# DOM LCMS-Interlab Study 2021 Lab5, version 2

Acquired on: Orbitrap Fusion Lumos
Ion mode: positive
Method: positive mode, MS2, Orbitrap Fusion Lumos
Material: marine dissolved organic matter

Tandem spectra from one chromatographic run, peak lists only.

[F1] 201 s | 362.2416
strong (>30%): 362.238
medium (5-30%): 345.144
weak (<5%): 345.111 344.186 344.151 344.114 331.129 317.150 316.119 309.097 299.112 281.102 271.096 243.101 163.075 136.062 109.065 82.065

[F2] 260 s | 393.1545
strong (>30%): 375.146 361.139 347.150 347.113 329.138 315.123 311.128 301.107 297.112 287.128 273.112 269.117 259.096 255.101 241.086 227.106 213.091 199.112

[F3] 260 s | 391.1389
strong (>30%): 391.142 373.136
medium (5-30%): 373.168 359.160 359.122 345.134 331.129 327.123 313.107 299.128 285.112 271.133 271.096 267.101 257.117 243.101 239.106 225.091

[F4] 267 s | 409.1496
strong (>30%): 392.135 391.182 391.145 377.133 373.165 373.128 363.144 359.113 349.140 345.133 331.118 313.107 303.123 299.127 285.112 257.117 243.101 207.975

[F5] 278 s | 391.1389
strong (>30%): 391.142 373.130 285.112
medium (5-30%): 373.167 359.159 359.123 345.133 331.118 327.123 313.143 313.107 299.128 271.096 267.101 257.117 253.122 239.106 229.122

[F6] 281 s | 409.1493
strong (>30%): 409.153 391.141 377.134 363.144 345.134 331.118 313.107 285.112 271.096 243.102
medium (5-30%): 377.171 373.129 359.114 349.128 317.138 303.123 299.128 227.107

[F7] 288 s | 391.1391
strong (>30%): 391.141 373.130 345.133 331.118 285.112
medium (5-30%): 373.167 359.160 359.114 345.170 327.123 313.107 299.128 271.133 267.101 257.117 243.101 239.106 227.106

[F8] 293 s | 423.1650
strong (>30%): 423.171 405.158 391.149 345.133
medium (5-30%): 387.144 377.160 377.123 359.149 345.097 331.118 327.123 299.128 299.091 285.112 257.117 257.081 243.101 239.106

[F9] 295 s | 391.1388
strong (>30%): 391.140 373.129 345.134
medium (5-30%): 373.166 359.123 355.154 331.118 327.159 327.123 313.107 299.128 285.112 271.096 267.101 253.122 243.102 241.122 239.107

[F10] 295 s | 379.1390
strong (>30%): 379.140 361.165 361.129 347.123 333.133 315.123 301.107 273.112 259.096 213.091
medium (5-30%): 347.160 287.128 257.117 255.101 241.086 231.101 227.107 201.091

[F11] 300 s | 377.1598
strong (>30%): 377.162 359.150 331.154 313.144 299.128 271.133 257.117
medium (5-30%): 359.113 331.117 317.139 317.102 299.091 285.112 271.096 253.122 243.102 239.107 227.107

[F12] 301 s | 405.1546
strong (>30%): 405.157 387.145
medium (5-30%): 387.181 373.131 369.170 359.150 345.134 341.138 327.123 313.144 313.107 299.128 285.112 281.117 271.133 253.122 239.107 227.107

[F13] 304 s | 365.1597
strong (>30%): 365.161 347.149 347.112 329.138 319.154 305.102 301.143 287.128 287.091 273.112 259.133 259.096 245.117 245.081 241.122 231.101 217.086 213.091

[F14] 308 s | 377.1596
strong (>30%): 377.161 359.149 271.133 257.117
medium (5-30%): 359.114 331.154 331.118 317.139 317.102 313.143 299.128 299.091 285.112 271.096 243.102 229.122 211.112 197.096

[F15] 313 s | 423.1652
strong (>30%): 423.167 405.156 391.146 359.149 345.133 327.123 299.128
medium (5-30%): 387.144 377.160 373.129 331.118 317.139 313.107 303.123 285.112 271.096 257.117 227.106

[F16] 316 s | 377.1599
strong (>30%): 377.162 359.150 331.154 313.143 299.128 271.133
medium (5-30%): 341.138 317.139 299.091 285.149 285.112 271.096 257.117 253.122 243.102 239.106 229.086 211.112

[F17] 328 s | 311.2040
strong (>30%): 311.203
medium (5-30%): 265.122 251.106 251.091 237.167 233.117 233.080 223.111 219.101 205.086 191.106 191.070 177.091 173.096 163.075 109.101 107.085 81.069

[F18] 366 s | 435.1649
strong (>30%): 435.164
medium (5-30%): 417.190 417.154 403.140 389.159 375.144 371.149 357.170 357.133 343.118 329.138 325.107 315.123 311.127 297.112 283.133 269.117 161.128

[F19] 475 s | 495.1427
strong (>30%): 495.142
medium (5-30%): 287.200 187.078 179.106 147.080 145.101 133.101 131.085 127.057 121.101 119.085 109.065 107.085 105.070 93.070 91.054 81.070 79.054

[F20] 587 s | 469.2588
strong (>30%): 454.265 454.227 440.248 440.211 405.264 327.232 163.075 149.096 137.096 133.101 123.080 121.101 119.085 109.101 109.065 107.085 97.064 95.085

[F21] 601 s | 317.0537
strong (>30%): 317.053
medium (5-30%): 299.200 285.148 257.153 243.138 107.085 95.085
weak (<5%): 302.030 170.108 155.070 133.101 121.101 119.085 109.101 106.086 93.070 81.070 69.070

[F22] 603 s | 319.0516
strong (>30%): 319.051 301.216 287.164 121.101 81.070
medium (5-30%): 291.231 259.169 245.153 171.116 147.116 133.101 119.085 109.101 107.085 105.070 95.085 93.070 69.070

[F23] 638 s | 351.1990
strong (>30%): 351.195 319.227 291.232 133.101 121.101 109.101 107.085 95.085 81.070 69.070
medium (5-30%): 319.171 147.116 135.117 119.085 105.070 93.070 79.054 67.054

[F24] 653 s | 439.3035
strong (>30%): 439.303
medium (5-30%): 422.356 421.308 421.274 379.282 195.117 135.117 133.085 123.080 121.101 119.085 109.101 107.085 95.085 89.060 83.085 81.069 69.070

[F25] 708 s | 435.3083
strong (>30%): 435.308
medium (5-30%): 403.322 361.947 109.101
weak (<5%): 426.136 337.151 318.992 312.777 212.089 169.033 164.112 155.070 109.065 87.083
